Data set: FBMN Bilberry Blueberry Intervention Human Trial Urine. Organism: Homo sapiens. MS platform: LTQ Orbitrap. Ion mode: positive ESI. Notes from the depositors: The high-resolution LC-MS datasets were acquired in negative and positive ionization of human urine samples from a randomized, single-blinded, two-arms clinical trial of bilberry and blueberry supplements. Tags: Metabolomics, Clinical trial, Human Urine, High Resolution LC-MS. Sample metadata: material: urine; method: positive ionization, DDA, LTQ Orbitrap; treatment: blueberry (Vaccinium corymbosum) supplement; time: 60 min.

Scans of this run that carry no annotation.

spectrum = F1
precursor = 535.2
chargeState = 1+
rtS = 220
[191.1,65];
[192.1,260];
[193.1,113];
[210.1,999]

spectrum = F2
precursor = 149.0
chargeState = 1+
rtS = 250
[54.2,164];
[54.2,197];
[54.3,261];
[54.3,195];
[69.7,171];
[70.9,43];
[72.0,47];
[76.1,38];
[82.1,35];
[92.9,71];
[93.1,64];
[94.9,44];
[103.1,68];
[106.0,33];
[107.1,97];
[120.1,85];
[121.0,127];
[131.0,999];
[134.9,35];
[142.9,46]

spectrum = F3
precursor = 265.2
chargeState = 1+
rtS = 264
[69.7,212];
[69.7,324];
[69.7,210];
[69.7,266];
[69.7,195];
[69.7,219];
[69.7,228];
[69.8,184];
[85.3,287];
[92.8,208];
[92.8,200];
[92.8,263];
[92.8,200];
[92.9,181];
[158.0,532];
[159.0,165];
[177.0,380];
[193.7,164];
[193.8,190];
[194.0,549];
[200.4,216];
[218.0,582];
[229.1,213];
[230.1,263];
[236.1,301];
[247.1,999];
[248.1,236];
[262.8,158]

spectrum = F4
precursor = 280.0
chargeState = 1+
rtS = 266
[69.7,274];
[69.7,194];
[69.8,143];
[70.9,85];
[85.3,178];
[86.9,56];
[92.8,153];
[92.8,143];
[92.9,159];
[92.9,135];
[92.9,61];
[94.9,61];
[100.9,49];
[108.1,55];
[120.1,130];
[129.6,115];
[165.1,88];
[173.0,75];
[183.1,128];
[193.6,169];
[194.0,57];
[200.1,999];
[200.4,165];
[206.2,398];
[223.2,58];
[262.1,64];
[262.8,81];
[270.2,165]

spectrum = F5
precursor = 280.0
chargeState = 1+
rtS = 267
[69.7,172];
[69.7,253];
[69.7,180];
[69.7,205];
[69.8,185];
[72.0,57];
[85.3,234];
[87.1,61];
[92.8,189];
[92.8,151];
[92.9,126];
[92.9,95];
[92.9,117];
[94.9,108];
[114.1,74];
[120.1,113];
[150.0,64];
[165.1,65];
[168.2,83];
[171.0,60];
[172.9,72];
[183.1,118];
[193.6,143];
[200.1,999];
[200.4,136];
[206.2,277];
[262.8,165];
[270.2,169]

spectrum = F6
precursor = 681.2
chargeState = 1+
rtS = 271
[193.6,148];
[193.6,91];
[193.6,184];
[193.7,93];
[193.7,100];
[193.7,101];
[193.8,112];
[193.9,86];
[199.6,97];
[200.4,143];
[207.7,79];
[262.8,118];
[273.4,86];
[283.7,299];
[320.1,85];
[341.0,288];
[341.1,310];
[343.3,170];
[353.2,103];
[467.2,279];
[467.4,85];
[474.9,99];
[480.8,155];
[560.2,999];
[571.8,120];
[672.6,82];
[672.8,339];
[673.1,99]

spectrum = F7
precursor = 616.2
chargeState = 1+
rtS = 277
[193.6,81];
[193.6,77];
[193.6,72];
[193.7,55];
[193.7,62];
[193.7,73];
[193.8,62];
[200.4,105];
[207.7,55];
[255.2,148];
[270.2,97];
[283.2,82];
[283.7,168];
[301.2,165];
[320.1,63];
[341.1,239];
[341.2,60];
[343.3,82];
[351.2,55];
[352.9,81];
[409.3,54];
[422.2,88];
[440.2,999];
[467.2,142];
[474.9,80];
[480.3,54];
[571.6,155];
[598.2,75]

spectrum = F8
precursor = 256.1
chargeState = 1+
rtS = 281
[69.7,45];
[69.7,48];
[69.7,48];
[69.7,75];
[69.7,67];
[69.7,64];
[69.7,67];
[69.8,45];
[85.3,75];
[92.8,49];
[92.8,61];
[92.8,58];
[92.8,51];
[92.9,40];
[92.9,35];
[107.1,58];
[120.1,39];
[122.0,70];
[135.1,999];
[193.6,60];
[193.7,45];
[193.8,42];
[200.4,54];
[210.1,112];
[221.0,75];
[238.1,112];
[238.1,90];
[239.1,126]

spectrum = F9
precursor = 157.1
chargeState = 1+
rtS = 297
[51.9,31];
[54.3,136];
[54.3,174];
[54.3,149];
[54.3,150];
[55.1,37];
[69.7,94];
[69.7,100];
[70.9,39];
[72.0,31];
[83.1,174];
[85.3,103];
[86.1,127];
[92.9,61];
[92.9,80];
[94.9,46];
[111.1,151];
[112.1,61];
[120.1,64];
[129.1,39];
[130.1,999];
[139.1,483];
[157.1,47]

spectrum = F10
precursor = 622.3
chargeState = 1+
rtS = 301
[173.1,50];
[173.1,53];
[193.6,77];
[193.6,100];
[193.7,72];
[193.7,66];
[193.7,100];
[193.8,87];
[193.8,59];
[193.8,62];
[193.9,55];
[199.6,87];
[200.4,82];
[207.7,60];
[262.8,79];
[283.7,194];
[320.1,52];
[320.3,54];
[341.1,57];
[341.1,318];
[341.2,56];
[341.2,70];
[343.3,95];
[353.2,129];
[429.2,999];
[467.2,199];
[474.9,83];
[480.7,202]

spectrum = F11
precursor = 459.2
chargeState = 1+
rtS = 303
[205.1,41];
[223.1,999];
[283.1,76];
[283.7,32];
[341.1,30];
[381.1,104];
[399.1,139]

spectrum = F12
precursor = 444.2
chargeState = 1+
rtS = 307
[129.6,39];
[129.6,39];
[147.1,40];
[191.1,70];
[193.6,34];
[193.6,35];
[193.6,62];
[193.7,38];
[193.7,43];
[200.4,34];
[235.1,168];
[262.8,33];
[270.2,47];
[279.1,97];
[283.7,72];
[297.2,37];
[320.3,31];
[323.2,462];
[341.1,128];
[343.3,41];
[352.9,40];
[353.2,784];
[399.2,999]
